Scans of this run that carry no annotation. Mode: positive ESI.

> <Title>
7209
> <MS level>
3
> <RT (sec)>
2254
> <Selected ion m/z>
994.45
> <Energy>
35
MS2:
976.509(10000), 778.520(1152),
635.494(892), 863.356(823),
665.466(775), 881.670(657),
847.472(629), 437.259(626),
861.503(565), 764.263(557),
566.384(534), 889.434(513),
977.126(461), 734.530(461),
843.544(437), 653.348(404),
584.468(356), 409.325(352),
748.411(342), 810.733(326),
958.643(326), 469.186(272),
879.629(271), 865.372(267),
752.179(265), 637.398(203),
792.489(202), 455.403(173),
707.569(166), 950.701(158),
966.765(152), 570.301(151),
931.662(147), 877.385(147),
796.570(141), 524.382(134)

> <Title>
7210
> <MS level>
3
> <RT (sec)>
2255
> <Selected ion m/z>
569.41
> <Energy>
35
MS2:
552.402(10000), 437.396(2549),
472.440(1075), 409.338(809),
455.156(538), 324.319(511),
214.899(308), 340.234(180),
480.481(156), 534.374(132),
385.006(108)

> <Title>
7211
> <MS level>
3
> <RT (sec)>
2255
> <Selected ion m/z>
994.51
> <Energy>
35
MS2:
976.432(10000), 778.545(1400),
889.574(1292), 861.495(1249),
437.407(1031), 881.546(875),
566.457(789), 665.538(746),
734.647(724), 966.664(644),
748.215(624), 863.690(595),
683.623(526), 752.242(474),
796.552(360), 977.090(338),
865.792(275), 324.304(268),
847.578(267), 496.506(264),
907.784(253), 635.392(249),
661.345(244), 738.235(219),
810.449(214), 843.157(191),
758.457(185), 764.439(177),
340.347(170), 507.989(168),
845.294(159), 958.819(157),
377.828(152), 895.260(148),
671.089(147), 732.557(142)

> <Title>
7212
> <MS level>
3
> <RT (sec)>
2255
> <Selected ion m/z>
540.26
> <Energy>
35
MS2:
427.012(10000), 411.180(9805),
522.260(8843), 512.404(6191),
330.317(4409), 409.175(4048),
494.283(2703), 423.189(2498),
523.194(2417), 298.137(1920),
393.298(1774), 398.989(1774),
312.388(1731), 199.216(1699),
381.133(1361), 213.236(1329),
324.109(1327), 342.072(1295),
243.305(1122), 408.422(1005),
495.174(809), 217.258(756),
328.378(627), 280.003(581),
441.118(561), 292.154(542),
229.135(534), 511.743(488),
382.293(428), 382.966(413),
383.636(312), 294.392(244),
405.383(219), 378.223(203),
395.239(187), 169.861(155)

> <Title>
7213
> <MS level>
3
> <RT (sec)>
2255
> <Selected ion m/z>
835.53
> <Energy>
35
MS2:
817.430(10000), 732.431(4766),
649.411(3484), 704.337(2825),
605.047(2307), 760.315(1993),
807.414(1855), 722.432(1744),
437.306(1497), 536.398(1461),
492.155(1146), 790.332(1030),
706.633(950), 623.334(945),
688.262(584), 508.430(504),
324.082(460), 380.192(416),
494.242(413), 550.527(386),
593.557(375), 686.390(357),
409.420(343), 575.010(286),
799.628(286), 451.112(269),
587.445(266), 621.492(260),
605.728(254), 547.768(252),
381.235(244), 577.330(234),
714.388(227), 407.326(216),
552.402(216), 772.573(214)

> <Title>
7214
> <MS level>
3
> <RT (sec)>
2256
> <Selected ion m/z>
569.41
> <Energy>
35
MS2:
552.401(10000), 437.300(2405),
409.175(660), 454.307(616),
455.270(435), 472.489(401),
324.330(312), 357.222(211),
243.211(166), 194.999(132),
505.567(116), 200.851(113)

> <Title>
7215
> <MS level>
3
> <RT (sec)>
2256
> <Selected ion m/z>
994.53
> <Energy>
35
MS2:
976.576(10000), 778.535(1166),
566.478(902), 863.277(844),
653.482(792), 865.405(756),
752.478(743), 958.555(646),
861.375(628), 734.534(618),
966.662(567), 949.343(526),
665.653(509), 881.689(479),
766.395(473), 455.421(428),
810.674(410), 437.347(384),
845.740(347), 782.595(306),
889.663(299), 764.295(299),
940.541(292), 341.278(290),
637.626(277), 663.403(259),
796.401(258), 324.251(222),
635.088(207), 843.600(207),
907.777(205), 512.151(185),
682.430(185), 861.996(180),
847.354(164), 522.349(154)

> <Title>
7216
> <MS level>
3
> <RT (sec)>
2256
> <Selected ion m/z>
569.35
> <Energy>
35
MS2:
552.368(10000), 437.262(2031),
409.308(848), 324.140(677),
455.274(611), 553.390(575),
472.370(528), 340.245(498),
480.428(143), 410.258(133),
306.223(117), 195.103(106)

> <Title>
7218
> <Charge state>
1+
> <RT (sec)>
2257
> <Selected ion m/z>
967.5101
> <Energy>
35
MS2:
835.453(10000), 626.441(3206),
569.446(2673), 755.440(1862),
722.360(1780), 817.520(1642),
950.558(1459), 704.395(1458),
494.274(974), 605.348(927),
949.491(823), 760.360(596),
492.313(580), 732.431(475),
552.408(468), 807.443(406),
623.409(385), 437.383(293),
591.283(286), 649.398(216),
790.430(212), 706.413(198),
593.413(191), 799.394(168),
551.742(158), 476.422(142),
466.324(141), 409.419(138),
324.317(137), 609.407(125),
932.548(117), 608.348(114),
738.492(109), 720.174(101)

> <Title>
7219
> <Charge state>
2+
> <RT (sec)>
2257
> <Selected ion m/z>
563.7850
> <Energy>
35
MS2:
994.517(10000), 656.331(6030),
540.249(4871), 471.233(3298),
552.303(2617), 881.397(2581),
569.472(1692), 785.429(1407),
976.439(975), 453.176(930),
324.213(883), 497.759(865),
530.276(809), 554.896(659),
455.476(589), 472.438(544),
330.291(489), 441.063(479),
409.345(459), 545.923(420),
437.222(411), 342.061(391),
423.306(385), 863.449(376),
488.789(373), 246.236(343),
522.347(341), 445.171(303),
340.282(211), 663.570(197),
243.141(191), 484.215(166),
443.090(165), 229.100(154),
512.156(144), 498.418(140)

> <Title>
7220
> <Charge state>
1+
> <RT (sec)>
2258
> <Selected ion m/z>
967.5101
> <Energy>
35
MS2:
835.435(10000), 836.503(7031),
626.334(3816), 569.376(3357),
950.500(3052), 755.365(2871),
627.372(1656), 817.415(1608),
949.552(1547), 722.412(1544),
818.498(1510), 704.315(1356),
570.473(1278), 605.236(1165),
951.488(1085), 756.419(984),
723.372(827), 494.407(825),
760.476(701), 493.796(644),
552.374(583), 623.318(558),
733.406(487), 705.448(413),
606.353(406), 609.279(399),
790.416(393), 807.392(384),
761.538(369), 591.336(354),
492.209(353), 495.435(310),
437.134(309), 808.491(301),
706.559(297), 732.462(289)

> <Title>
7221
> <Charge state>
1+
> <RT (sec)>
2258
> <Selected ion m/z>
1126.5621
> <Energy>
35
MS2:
994.484(10000), 569.336(6895),
976.473(2355), 656.401(2220),
785.331(1294), 1109.593(1256),
1108.431(1188), 881.548(887),
552.465(797), 898.498(679),
524.335(568), 653.377(497),
437.248(463), 863.427(433),
635.244(379), 1090.564(313),
655.726(310), 778.465(307),
966.743(253), 455.325(224),
551.711(217), 865.252(204),
1078.751(180), 767.398(171),
958.539(161), 861.534(141),
966.064(137), 880.791(126),
324.196(118), 845.367(115),
411.233(114), 340.247(111)

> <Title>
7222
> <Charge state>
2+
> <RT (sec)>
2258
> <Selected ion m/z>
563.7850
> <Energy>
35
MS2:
994.508(10000), 656.386(6646),
540.273(6543), 471.172(4229),
552.303(3696), 995.605(3240),
881.378(2529), 785.409(1702),
497.933(1674), 657.423(1545),
554.933(1423), 569.445(1161),
882.518(1069), 541.170(1049),
472.313(954), 342.068(823),
330.261(811), 455.367(802),
324.266(795), 530.369(714),
437.395(681), 409.327(626),
423.330(616), 246.182(604),
976.540(603), 453.118(598),
229.159(401), 427.043(389),
786.509(385), 570.481(361),
977.461(356), 227.068(338),
551.425(332), 441.172(317),
553.388(308), 639.162(297)

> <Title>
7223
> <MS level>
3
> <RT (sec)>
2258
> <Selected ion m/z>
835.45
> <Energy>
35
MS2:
817.464(10000), 704.406(3618),
605.273(2974), 649.389(2827),
732.436(2440), 799.458(1732),
722.403(1559), 760.437(1497),
536.320(1371), 790.491(1047),
807.430(898), 593.529(866),
706.507(814), 508.394(743),
437.227(737), 494.407(726),
324.153(689), 492.153(673),
736.694(620), 789.487(556),
714.557(555), 381.354(530),
663.506(496), 548.392(495),
686.464(391), 676.394(387),
464.180(380), 587.041(370),
340.222(354), 621.569(305),
558.747(300), 294.368(296),
633.481(291), 688.313(278),
635.509(257), 661.328(241)

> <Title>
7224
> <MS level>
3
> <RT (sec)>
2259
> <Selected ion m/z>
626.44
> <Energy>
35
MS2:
494.408(10000), 609.356(1256),
472.287(1204), 381.248(888),
476.333(803), 324.301(660),
363.112(636), 591.293(475),
590.471(338), 335.134(250),
266.137(245), 448.294(173),
246.365(162), 220.961(150),
425.099(126), 608.420(107)

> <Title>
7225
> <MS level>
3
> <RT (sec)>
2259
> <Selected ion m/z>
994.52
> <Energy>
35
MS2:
976.475(10000), 865.738(3210),
437.301(2690), 861.479(1678),
635.669(1378), 863.593(1304),
847.561(1243), 966.592(1229),
540.490(1101), 907.807(905),
810.520(842), 752.466(685),
707.614(661), 879.712(633),
895.776(607), 734.247(599),
316.090(589), 859.788(579),
881.506(573), 882.123(533),
977.139(533), 748.248(450),
808.685(417), 524.351(408),
393.743(397), 522.115(388),
469.103(336), 455.309(310),
665.554(278), 681.525(220),
478.488(219), 766.485(201),
964.762(194), 764.277(184),
637.372(182), 796.530(161)

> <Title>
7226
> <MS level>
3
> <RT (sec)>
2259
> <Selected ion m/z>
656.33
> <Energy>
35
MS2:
524.326(10000), 506.469(1526),
639.376(1479), 472.338(1393),
411.082(1000), 393.238(693),
569.420(617), 621.537(605),
638.327(581), 455.298(560),
496.214(486), 340.098(462),
227.157(291), 324.175(252),
479.441(161), 375.257(130),
620.169(130), 551.861(116),
604.366(111), 311.929(106)

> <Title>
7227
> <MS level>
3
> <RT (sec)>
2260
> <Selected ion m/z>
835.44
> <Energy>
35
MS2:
817.502(10000), 704.432(4192),
732.284(3823), 605.298(3052),
649.534(2119), 760.393(1807),
736.566(1499), 492.125(1370),
807.266(1293), 623.465(1251),
631.587(1242), 799.292(1177),
677.399(1027), 706.408(1016),
494.379(1011), 722.689(1002),
536.444(894), 510.203(706),
647.451(677), 436.467(676),
635.540(637), 714.556(585),
738.215(568), 575.113(491),
439.661(474), 691.806(460),
686.193(449), 521.270(383),
593.517(378), 425.273(360),
663.467(344), 361.390(332),
324.343(327), 789.678(325),
633.268(318), 790.486(308)

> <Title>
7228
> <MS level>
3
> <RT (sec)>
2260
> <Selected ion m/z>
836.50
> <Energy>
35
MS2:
818.500(10000), 817.454(6426),
705.361(4653), 704.346(3845),
808.497(2476), 650.425(2394),
723.414(2388), 437.354(2380),
732.442(2338), 733.478(2029),
791.523(1948), 761.493(1899),
649.540(1470), 606.334(1467),
605.024(1422), 623.089(1296),
324.313(1244), 707.492(1185),
760.211(1110), 537.383(1075),
493.089(1001), 548.689(936),
508.517(856), 536.367(818),
682.490(773), 576.356(722),
739.352(717), 438.442(686),
642.376(664), 393.459(662),
601.205(630), 807.513(623),
800.376(614), 624.341(594),
340.266(582), 269.317(532)

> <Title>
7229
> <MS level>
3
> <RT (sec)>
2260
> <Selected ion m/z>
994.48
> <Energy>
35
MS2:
976.489(10000), 778.637(3132),
847.618(2285), 637.225(1798),
437.535(1687), 966.654(1362),
635.789(1360), 748.334(1227),
865.769(1121), 566.321(909),
863.648(798), 921.505(610),
861.014(544), 480.843(502),
977.128(373), 734.544(359),
881.746(348), 796.626(322),
792.418(316), 504.193(282),
752.784(252), 358.831(148)

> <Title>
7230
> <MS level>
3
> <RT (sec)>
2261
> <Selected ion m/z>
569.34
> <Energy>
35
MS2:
552.326(10000), 437.266(2194),
409.398(976), 472.455(822),
534.420(724), 455.472(698),
342.172(349), 551.145(344),
324.376(309), 471.753(280),
552.934(248), 419.637(231),
208.216(212), 434.897(179),
226.993(154), 454.074(135),
500.204(102)

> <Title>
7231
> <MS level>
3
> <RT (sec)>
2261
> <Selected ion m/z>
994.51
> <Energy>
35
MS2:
976.581(10000), 734.357(2966),
847.628(2424), 566.393(2213),
861.732(1759), 665.515(1757),
845.443(1731), 881.381(1512),
810.680(1348), 764.410(1279),
635.769(1151), 966.527(1099),
634.965(999), 778.328(930),
796.616(917), 958.267(807),
341.405(803), 871.399(742),
865.193(720), 653.456(707),
647.718(685), 510.421(675),
907.695(559), 889.380(461),
850.344(440), 782.380(432),
844.180(426), 681.411(421),
732.418(354), 948.517(346),
877.346(318), 752.116(279),
522.179(267), 750.615(251),
671.512(192), 765.047(172)

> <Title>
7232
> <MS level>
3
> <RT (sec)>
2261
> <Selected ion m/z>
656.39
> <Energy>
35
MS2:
524.438(10000), 472.555(3132),
639.520(1652), 411.188(840),
384.995(823), 455.285(760),
476.496(544), 620.459(426),
393.078(415), 621.250(309),
506.227(235)

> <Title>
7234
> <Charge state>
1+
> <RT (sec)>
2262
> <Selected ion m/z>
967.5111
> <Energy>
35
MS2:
835.462(10000), 626.473(2844),
569.380(2712), 755.397(1974),
722.389(1691), 817.428(1489),
950.472(1251), 949.615(1138),
704.417(1008), 494.300(946),
605.369(821), 760.453(600),
807.522(530), 623.436(462),
552.454(441), 492.317(414),
732.436(412), 472.249(243),
649.469(237), 609.388(228),
437.380(220), 593.408(192),
381.322(191), 790.404(190),
324.337(164), 738.466(139),
587.233(130), 706.338(126),
625.870(120), 476.300(120),
686.414(116), 510.359(116),
559.398(111), 536.334(105)

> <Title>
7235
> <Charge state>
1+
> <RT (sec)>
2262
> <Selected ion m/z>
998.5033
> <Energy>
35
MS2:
865.454(10000), 570.324(7871),
657.332(4500), 847.580(2612),
786.317(1126), 752.543(1077),
524.378(980), 980.556(948),
734.538(543), 760.486(378),
473.307(372), 437.242(360),
635.259(343), 979.955(305),
981.529(304), 866.423(257),
506.234(251), 837.286(231),
324.235(207), 732.247(189),
522.289(188), 552.315(163),
710.581(156), 623.502(146),
649.408(146), 639.340(143),
653.541(138), 570.947(134),
536.353(126), 605.402(121),
409.199(119), 455.336(103),
750.578(102)

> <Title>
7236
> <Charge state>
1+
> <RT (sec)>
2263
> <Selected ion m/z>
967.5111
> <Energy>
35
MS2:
835.487(10000), 836.497(7461),
626.346(3928), 569.405(3455),
950.498(2377), 755.392(2316),
627.506(1799), 722.328(1781),
570.405(1554), 817.441(1554),
704.384(1344), 494.334(1332),
951.469(1310), 818.459(1271),
723.378(1080), 756.437(1044),
949.562(1043), 605.264(951),
705.350(822), 552.371(670),
732.402(626), 733.449(504),
760.350(476), 623.246(473),
492.216(441), 606.320(432),
495.391(401), 807.423(399),
791.415(323), 737.232(320),
609.462(320), 761.463(310),
553.392(308), 624.443(305),
808.588(287), 610.414(279)

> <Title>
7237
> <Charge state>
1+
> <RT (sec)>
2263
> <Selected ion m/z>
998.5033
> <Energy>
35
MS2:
866.482(10000), 570.327(6279),
865.548(5151), 571.414(4636),
658.436(3188), 848.562(2520),
657.357(2489), 981.599(1448),
787.381(921), 753.533(912),
786.425(747), 524.455(608),
847.350(605), 525.346(535),
980.537(497), 982.300(472),
752.479(430), 838.406(385),
867.615(341), 735.574(339),
761.321(302), 437.234(284),
635.391(239), 967.756(227),
650.542(207), 324.140(178),
963.471(178), 608.344(176),
711.589(166), 732.439(158),
733.410(154), 734.364(150),
624.143(146), 473.384(146),
409.387(142), 649.254(134)

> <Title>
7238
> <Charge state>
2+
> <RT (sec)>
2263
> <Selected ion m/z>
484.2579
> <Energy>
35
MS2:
835.424(10000), 722.367(1366),
626.396(1226), 612.380(696),
817.482(626), 569.383(613),
472.392(439), 755.395(418),
342.165(418), 836.352(397),
246.234(303), 399.159(290),
704.435(289), 475.878(227),
613.071(225), 593.481(222),
213.069(178), 466.772(177),
475.242(161), 609.290(133),
418.261(113), 641.247(107),
496.329(105)

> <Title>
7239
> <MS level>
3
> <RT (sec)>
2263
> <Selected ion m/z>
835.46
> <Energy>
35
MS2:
817.526(10000), 732.471(6353),
704.365(3950), 649.534(2786),
807.402(2510), 760.617(2163),
605.250(2028), 722.451(1305),
437.228(1194), 706.582(1180),
492.243(1024), 623.445(1023),
799.465(1019), 587.332(1008),
635.332(901), 790.318(786),
494.298(734), 324.255(727),
593.509(659), 619.374(554),
340.093(503), 476.682(468),
399.043(429), 381.488(410),
465.110(391), 686.673(361),
738.544(352), 606.068(345),
676.429(330), 736.424(323),
789.060(319), 536.593(310),
565.595(278), 663.505(268),
762.613(265), 659.786(259)

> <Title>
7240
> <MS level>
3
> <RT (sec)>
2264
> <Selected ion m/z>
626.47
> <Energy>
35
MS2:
494.384(10000), 608.549(1241),
363.043(1053), 466.380(1029),
476.304(868), 609.453(825),
472.341(677), 381.369(542),
591.478(500), 335.267(337),
569.375(323), 300.115(290),
317.912(259), 534.051(163),
224.946(153), 234.246(147),
312.499(130), 496.738(130),
448.585(120), 573.554(105),
590.685(102)

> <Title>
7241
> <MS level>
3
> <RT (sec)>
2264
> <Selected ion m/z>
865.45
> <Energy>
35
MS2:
847.455(10000), 732.460(2568),
649.424(1943), 536.438(1263),
437.308(1220), 635.407(1093),
734.234(1093), 837.432(1084),
752.455(894), 778.601(559),
605.513(494), 718.409(482),
829.518(469), 623.454(422),
681.456(360), 759.978(356),
506.286(331), 524.319(328),
667.640(320), 508.304(312),
820.664(300), 802.497(253),
621.557(233), 340.443(228),
647.390(228), 760.607(221),
617.426(202), 768.345(186),
811.960(176), 324.521(169),
306.167(166), 835.630(160),
554.468(155), 848.136(155),
819.664(148), 451.667(148)

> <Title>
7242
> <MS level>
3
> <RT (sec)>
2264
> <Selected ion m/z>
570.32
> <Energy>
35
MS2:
437.377(10000), 473.295(5332),
409.353(4595), 324.228(3381),
340.264(1576), 552.455(1086),
227.108(876), 455.409(825),
195.037(550), 243.090(473),
215.240(292), 501.541(240),
225.057(172), 534.421(160),
553.319(148), 358.306(141),
308.318(141), 306.430(140),
254.934(129)

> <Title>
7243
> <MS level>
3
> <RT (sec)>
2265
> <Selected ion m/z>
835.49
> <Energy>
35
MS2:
817.517(10000), 704.523(5918),
760.396(4312), 649.545(4177),
605.302(3809), 732.443(2834),
722.291(2030), 536.571(1967),
807.589(1665), 492.369(1573),
494.210(1165), 635.484(1150),
661.261(1035), 437.280(977),
593.453(807), 771.685(787),
324.522(771), 623.404(767),
736.433(707), 575.452(688),
421.245(574), 800.329(521),
799.298(512), 663.336(492),
269.220(469), 607.461(450),
702.487(443), 594.130(443),
508.469(439), 306.158(392),
688.534(389), 789.065(388),
686.396(380), 559.220(372),
691.571(359), 394.293(358)

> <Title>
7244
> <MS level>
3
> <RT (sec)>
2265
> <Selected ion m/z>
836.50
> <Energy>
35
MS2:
818.501(10000), 705.553(3584),
733.575(3547), 817.464(3262),
800.467(2917), 732.360(1986),
650.527(1796), 536.546(1689),
761.063(1638), 707.603(1512),
704.278(1409), 808.540(1406),
674.229(1331), 715.624(1323),
649.278(1134), 438.173(1119),
687.304(1094), 532.347(1059),
595.988(996), 605.039(989),
437.398(982), 761.714(931),
791.801(911), 594.296(818),
546.255(786), 691.474(706),
737.282(689), 512.975(687),
594.949(612), 692.575(597),
323.926(528), 384.802(524),
537.372(511), 587.469(475),
722.186(474), 658.406(471)

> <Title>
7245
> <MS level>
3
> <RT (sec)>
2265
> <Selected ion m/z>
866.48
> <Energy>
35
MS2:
848.576(10000), 847.455(6182),
650.425(1884), 649.460(1582),
732.340(1536), 437.265(1509),
753.461(1300), 733.922(1203),
735.276(1122), 536.370(923),
838.580(831), 624.492(718),
752.388(699), 736.414(585),
324.001(579), 606.405(576),
830.350(560), 779.601(444),
605.294(434), 768.253(428),
635.691(427), 623.504(421),
737.469(411), 821.463(405),
778.545(402), 537.364(398),
508.354(367), 761.637(337),
664.721(288), 621.657(268),
719.330(267), 748.876(252),
653.362(251), 506.281(251),
636.624(244), 524.279(242)

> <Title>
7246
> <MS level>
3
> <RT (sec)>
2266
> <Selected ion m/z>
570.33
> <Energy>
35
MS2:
437.267(10000), 473.454(5776),
409.341(5513), 324.256(4377),
340.278(2153), 474.285(1517),
552.290(1219), 438.425(800),
278.139(596), 325.343(582),
342.345(558), 439.309(526),
455.568(508), 358.171(425),
228.148(354), 197.167(318),
306.039(293), 456.474(293),
296.433(263), 194.859(249),
243.417(241), 553.174(210),
483.068(208), 419.186(194),
544.506(159), 534.482(106)

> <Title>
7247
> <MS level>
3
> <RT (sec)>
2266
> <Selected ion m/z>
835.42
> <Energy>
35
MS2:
817.369(10000), 732.364(6235),
704.343(5078), 649.533(3950),
605.132(2637), 807.367(2339),
593.373(1963), 722.469(1816),
789.869(1753), 381.381(1569),
623.331(1459), 536.340(1456),
635.503(1249), 673.355(1234),
437.168(1227), 790.682(992),
714.685(962), 559.458(855),
492.338(821), 494.173(706),
706.518(690), 409.106(658),
742.334(625), 738.599(583),
760.162(545), 587.465(423),
721.832(402), 694.065(393),
658.619(388), 340.957(353),
621.298(344), 720.491(334),
575.338(324), 631.409(323),
516.182(318), 252.390(316)

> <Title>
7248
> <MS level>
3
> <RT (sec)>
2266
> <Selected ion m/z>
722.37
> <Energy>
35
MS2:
591.265(10000), 619.407(8970),
677.500(4771), 492.205(4019),
559.381(3867), 423.041(3352),
324.311(2612), 581.565(1967),
704.257(1208), 256.997(1166),
686.436(1098), 535.560(964),
676.653(714)

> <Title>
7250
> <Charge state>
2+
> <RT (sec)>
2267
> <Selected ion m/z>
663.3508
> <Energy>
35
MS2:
1179.631(10000), 865.570(4680),
897.596(2935), 461.235(2034),
752.374(1593), 984.624(1307),
574.358(1055), 429.322(978),
979.442(953), 1161.586(923),
581.314(776), 590.285(610),
1080.522(602), 645.620(509),
1040.827(403), 847.516(377),
520.944(353), 879.716(202),
966.433(194), 800.431(191),
342.198(173), 315.260(162),
526.428(153), 213.060(150),
570.458(145), 443.377(143),
1113.529(133), 286.144(123),
531.780(118), 532.887(117),
646.443(115), 549.006(111),
246.237(110), 654.465(110),
572.329(103)

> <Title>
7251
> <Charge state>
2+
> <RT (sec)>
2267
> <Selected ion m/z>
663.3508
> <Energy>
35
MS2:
1179.543(10000), 865.469(5391),
897.544(3450), 1180.584(3423),
461.199(2542), 984.474(1680),
574.252(1636), 752.384(1486),
581.552(1298), 866.537(1148),
429.260(1088), 979.574(826),
590.476(756), 520.990(706),
1080.506(702), 1161.587(676),
898.604(553), 1162.707(549),
342.139(453), 847.506(440),
654.386(419), 985.550(401),
753.344(282), 879.547(273),
645.810(272), 462.383(251),
1040.609(250), 966.580(247),
1081.400(226), 800.471(210),
347.305(209), 526.318(205),
548.369(202), 980.604(201),
1041.693(183), 575.444(166)

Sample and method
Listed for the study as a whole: food metagenome, blank sample
MS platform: LTQ-FT (Thermo Fisher Scientific)
Sample: organism: food metagenome; food: Lactic acid bacteria beverages
Data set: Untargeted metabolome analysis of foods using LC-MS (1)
